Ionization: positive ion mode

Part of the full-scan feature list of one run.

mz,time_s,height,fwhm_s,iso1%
660.626,1058,7.7e1,14,-
666.809,1058,4.7e1,6,-
742.691,1058,4.0e1,8,-
675.647,1058,3.9e1,9,-
747.692,1058,2.6e1,5,-
606.591,1059,7.9e1,4,-
1006.748,1059,5.2e1,8,-
773.796,1059,3.2e1,12,-
766.710,1059,2.8e1,8,-
584.613,1059,2.7e1,5,-
683.643,1059,3.8e1,6,-
870.767,1060,5.9e1,8,-
938.754,1060,5.1e1,11,-
1149.789,1060,3.3e1,3,-
703.852,1060,3.1e1,5,-
909.805,1060,2.9e1,3,-
907.823,1060,2.8e1,6,-
556.582,1060,2.2e1,4,-
666.672,1060,6.4e1,6,-
704.672,1060,6.0e1,6,-
877.849,1060,5.6e1,5,-
631.586,1060,5.0e1,6,-
682.644,1060,4.8e1,3,-
1074.737,1060,4.8e1,6,51
1210.704,1060,4.2e1,8,-
569.582,1060,2.4e1,5,-
1042.796,1061,8.9e1,10,29
605.892,1061,8.0e1,11,-
1110.772,1061,7.2e1,9,-
637.638,1061,6.2e1,3,-
1246.752,1061,5.7e1,8,-
537.907,1061,5.7e1,14,-
718.691,1061,5.2e1,8,-
609.456,1061,4.6e1,4,-
1314.743,1061,4.2e1,8,-
977.782,1061,3.6e1,6,-
521.478,1061,2.2e1,9,-
567.882,1061,2.2e1,6,-
197.976,1061,2.1e1,8,-
469.918,1061,8.0e1,12,-
802.780,1061,7.1e1,6,-
673.880,1061,7.0e1,11,-
945.834,1061,4.9e1,9,-
1013.827,1061,4.1e1,7,-
1081.805,1061,3.7e1,3,-
1045.758,1061,3.2e1,6,-
520.488,1061,2.7e1,6,-
922.794,1061,2.1e1,4,-
1353.758,1061,2.1e1,4,-
706.673,1062,7.2e1,4,-
1178.772,1062,6.2e1,7,-
877.833,1062,5.7e1,6,-
595.596,1062,4.8e1,9,-
671.613,1062,4.3e1,6,-
1013.812,1062,4.0e1,6,-
712.660,1062,3.5e1,3,-
748.712,1062,3.4e1,6,-
771.851,1062,3.3e1,2,-
537.511,1062,3.3e1,8,-
1217.781,1062,3.1e1,7,-
431.919,1062,2.9e1,7,-
1023.668,1062,2.7e1,6,-
703.873,1062,2.6e1,9,-
635.866,1062,2.6e1,7,-
676.657,1062,7.5e1,7,-
650.635,1062,7.4e1,5,-
673.891,1062,6.9e1,4,-
809.857,1062,6.0e1,10,-
401.934,1062,5.6e1,14,-
629.565,1062,5.0e1,11,-
536.508,1062,4.4e1,3,-
710.664,1062,4.2e1,4,-
639.655,1062,2.9e1,8,-
909.780,1062,2.8e1,6,-
854.801,1062,2.2e1,5,-
796.773,1062,2.1e1,5,-
666.815,1063,4.6e1,6,-
683.623,1063,3.7e1,9,-
675.657,1063,3.7e1,4,-
1450.718,1063,3.1e1,5,-
558.496,1063,3.1e1,8,-
612.633,1063,2.7e1,6,-
446.881,1063,2.3e1,4,-
674.630,1063,7.9e1,6,-
658.603,1063,6.7e1,7,-
554.565,1063,6.1e1,6,-
655.585,1063,5.0e1,15,-
697.643,1063,3.4e1,11,-
841.800,1063,3.0e1,6,-
590.554,1064,7.3e1,5,-
629.570,1064,3.9e1,5,-
549.505,1064,3.7e1,13,-
583.589,1064,3.2e1,5,-
556.571,1064,2.4e1,5,-
541.549,1064,2.4e1,9,-
494.466,1064,2.3e1,6,-
498.496,1064,2.2e1,3,-
594.583,1064,9.3e1,11,61
607.585,1064,7.3e1,11,-
690.669,1064,6.7e1,16,-
621.606,1064,6.6e1,12,-
548.512,1064,5.1e1,9,-
698.630,1064,4.7e1,6,-
587.509,1064,4.6e1,8,-
684.636,1064,4.5e1,8,-
551.522,1064,4.3e1,6,-
600.538,1064,4.1e1,6,-
273.161,1064,3.7e1,4,-
534.487,1064,3.7e1,3,-
653.563,1064,3.2e1,5,-
215.126,1064,2.6e1,7,-
735.789,1064,2.2e1,5,-
528.542,1064,2.2e1,4,-
734.777,1065,5.9e1,5,-
591.554,1065,5.9e1,5,-
603.545,1065,5.3e1,9,-
659.608,1065,5.0e1,8,-
716.674,1065,4.7e1,4,-
657.585,1065,4.6e1,6,-
441.294,1065,3.9e1,9,-
1074.741,1065,3.9e1,5,-
584.598,1065,3.6e1,7,-
758.718,1065,3.2e1,5,-
520.482,1065,3.2e1,2,-
338.336,1065,3.1e1,4,-
711.667,1065,2.8e1,4,-
960.576,1065,2.3e1,8,-
559.499,1065,2.3e1,6,-
606.582,1066,8.9e1,7,-
662.640,1066,8.7e1,16,-
646.608,1066,8.5e1,9,-
619.579,1066,8.1e1,7,-
564.542,1066,7.5e1,9,-
647.610,1066,6.1e1,4,-
538.528,1066,6.0e1,9,55
579.547,1066,5.5e1,4,-
589.541,1066,4.7e1,6,-
577.537,1066,4.7e1,9,-
553.542,1066,4.1e1,5,-
522.495,1066,3.8e1,4,-
597.502,1066,2.8e1,4,-
326.877,1066,2.6e1,7,-
632.601,1066,8.7e1,10,56
576.544,1066,7.7e1,7,-
635.615,1066,6.7e1,5,-
658.612,1066,6.7e1,4,-
554.555,1066,5.9e1,5,-
613.541,1066,4.1e1,5,-
742.705,1066,3.8e1,3,-
546.495,1066,3.5e1,6,-
508.479,1066,3.3e1,16,-
530.840,1066,2.7e1,6,-
664.653,1067,8.3e1,4,-
802.788,1067,6.9e1,4,-
644.594,1067,6.9e1,4,-
645.596,1067,6.2e1,7,-
588.544,1067,6.1e1,7,-
540.540,1067,5.8e1,6,-
673.616,1067,5.4e1,4,-
615.548,1067,4.7e1,8,-
665.666,1067,4.5e1,4,-
625.643,1067,3.8e1,5,-
1022.655,1067,3.6e1,3,-
597.604,1067,3.4e1,5,-
1021.620,1067,3.4e1,4,-
585.506,1067,2.8e1,6,-
571.492,1067,2.4e1,6,-
1249.724,1067,2.1e1,5,-
623.622,1067,7.0e1,7,-
129.989,1067,4.6e1,4,-
559.488,1067,3.1e1,8,-
547.483,1067,2.7e1,8,-
610.622,1068,8.5e1,5,-
710.650,1068,4.0e1,3,-
766.705,1068,2.6e1,4,-
670.623,1068,4.4e1,2,-
677.671,1068,3.9e1,4,-
712.666,1068,3.5e1,5,-
487.809,1069,4.9e1,3,-
105.956,1069,4.8e1,5,-
404.804,1069,3.3e1,3,-
256.909,1070,7.2e1,4,-
244.886,1070,5.6e1,3,-
178.991,1070,3.4e1,2,-
158.001,1070,2.1e1,4,-
137.967,1070,5.6e1,3,-
358.808,1070,5.4e1,7,-
224.991,1070,3.3e1,3,-
124.960,1070,3.2e1,5,-
403.803,1070,2.7e1,3,-
274.861,1071,6.9e1,5,-
145.928,1071,4.2e1,9,-
171.990,1071,3.4e1,4,-
313.897,1071,2.1e1,2,-
300.891,1072,3.5e1,3,-
126.967,1072,2.9e1,4,-
371.831,1072,2.6e1,5,-
254.913,1072,7.7e1,6,-
125.964,1072,3.1e1,4,-
487.731,1072,2.1e1,4,-
339.812,1072,2.1e1,4,-
165.984,1073,7.7e1,5,-
396.731,1073,6.8e1,4,-
253.904,1073,6.0e1,6,-
425.762,1073,5.9e1,4,-
217.862,1073,3.6e1,4,-
397.738,1073,3.6e1,3,-
546.648,1073,3.3e1,4,-
239.887,1073,6.5e1,6,-
354.834,1073,6.1e1,4,-
256.905,1073,5.8e1,3,-
429.729,1073,3.4e1,5,-
172.957,1074,5.7e1,4,-
131.931,1074,4.5e1,3,-
133.927,1074,2.1e1,3,-
156.966,1074,4.0e1,5,-
201.973,1074,2.4e1,3,-
187.956,1074,2.1e1,4,-
156.971,1075,5.4e1,7,-
112.959,1075,5.3e1,13,-
420.780,1075,3.6e1,4,-
299.892,1075,2.3e1,5,-
303.883,1075,8.5e1,3,-
169.978,1075,7.0e1,11,-
287.887,1076,2.5e1,3,-
155.976,1076,2.4e1,5,-
275.882,1076,4.6e1,8,-
183.977,1076,2.1e1,4,-
303.880,1077,5.3e1,4,-
236.943,1078,3.5e1,9,-
210.923,1078,6.0e1,5,-
305.863,1078,5.4e1,9,-
147.968,1079,6.2e1,11,-
171.992,1079,6.3e1,13,-
309.842,1079,2.9e1,10,-
133.969,1079,2.7e1,13,-
126.959,1079,2.5e1,7,-
144.981,1079,2.5e1,11,-
185.918,1079,2.2e1,5,-
338.842,1080,4.8e1,5,-
455.763,1080,2.6e1,12,-
249.384,1080,2.2e1,8,-
386.826,1080,3.4e1,11,-
145.931,1080,3.1e1,6,-
139.966,1081,4.7e1,4,-
110.518,1081,2.7e1,20,-
111.975,1081,9.1e1,6,-
142.964,1081,6.1e1,10,-
414.741,1081,5.2e1,14,-
185.960,1081,4.6e1,9,-
334.873,1082,5.5e1,4,-
408.783,1082,2.3e1,4,-
338.838,1082,5.6e1,9,-
185.962,1082,3.8e1,6,-
350.861,1082,2.8e1,8,-
125.470,1082,2.1e1,8,-
303.881,1083,3.0e1,3,-
310.848,1084,4.9e1,7,-
414.748,1084,4.6e1,4,-
223.910,1084,2.2e1,11,-
334.869,1084,5.4e1,14,-
385.824,1085,4.3e1,3,-
410.778,1085,2.8e1,8,-
304.891,1085,2.3e1,9,-
114.966,1086,6.9e1,26,-
408.775,1086,3.0e1,5,-
275.891,1086,2.6e1,4,-
159.967,1087,5.3e1,32,-
165.448,1087,4.7e1,13,-
241.881,1088,3.0e1,5,-
112.955,1088,3.2e1,6,-
144.935,1088,2.2e1,5,-
293.846,1089,5.9e1,17,-
142.963,1089,6.1e1,4,-
263.865,1089,3.2e1,9,-
408.782,1090,3.2e1,11,-
287.887,1090,5.6e1,11,-
338.844,1090,3.8e1,12,-
410.767,1090,2.9e1,11,-
145.933,1091,3.8e1,11,-
259.889,1091,3.1e1,5,-
139.965,1092,5.8e1,3,-
303.880,1092,2.7e1,6,-
310.847,1093,4.1e1,6,-
193.923,1094,6.6e1,4,-
363.794,1094,2.8e1,18,-
145.931,1096,3.5e1,10,-
408.788,1096,3.5e1,14,-
143.960,1097,4.8e1,28,-
115.966,1097,3.4e1,7,-
139.964,1097,5.4e1,14,-
275.889,1097,2.1e1,5,-
414.742,1098,3.1e1,12,-
287.892,1098,3.0e1,3,-
111.969,1099,3.5e1,13,-
142.962,1100,4.8e1,15,-
186.957,1100,4.7e1,6,-
246.863,1101,6.5e1,10,-
263.860,1103,2.4e1,6,-
117.937,1103,3.2e1,12,-
338.839,1103,2.8e1,3,-
310.846,1103,2.6e1,5,-
293.845,1104,2.6e1,5,-
259.890,1104,2.5e1,4,-
115.969,1104,2.2e1,6,-
112.960,1106,2.3e1,5,-
338.842,1106,2.5e1,8,-
135.945,1107,2.3e1,10,-
139.962,1109,3.2e1,19,-
193.921,1110,3.8e1,15,-
128.949,1111,6.2e1,4,-
142.960,1111,3.7e1,21,-
100.931,1114,2.5e1,8,-
186.953,1115,3.2e1,5,-
118.943,1119,7.6e1,54,-
128.950,1119,5.0e1,12,-
263.868,1119,2.5e1,8,-
135.945,1121,3.9e1,24,-
143.958,1122,3.9e1,38,-
414.741,1122,2.3e1,6,-
117.935,1123,4.2e1,36,-
186.960,1124,3.1e1,11,-
258.885,1125,3.6e1,6,-
142.962,1126,3.1e1,6,-
146.938,1126,3.0e1,34,-
145.936,1126,3.8e1,5,-
193.925,1128,2.5e1,2,-
100.930,1130,2.2e1,2,-
186.955,1132,2.8e1,12,-
128.952,1132,4.0e1,26,-
145.930,1133,4.2e1,4,-
139.964,1136,3.1e1,5,-
117.933,1137,4.7e1,4,-
145.933,1137,4.6e1,6,-
146.939,1147,2.8e1,10,-
135.945,1154,4.2e1,21,-
146.937,1157,2.6e1,4,-
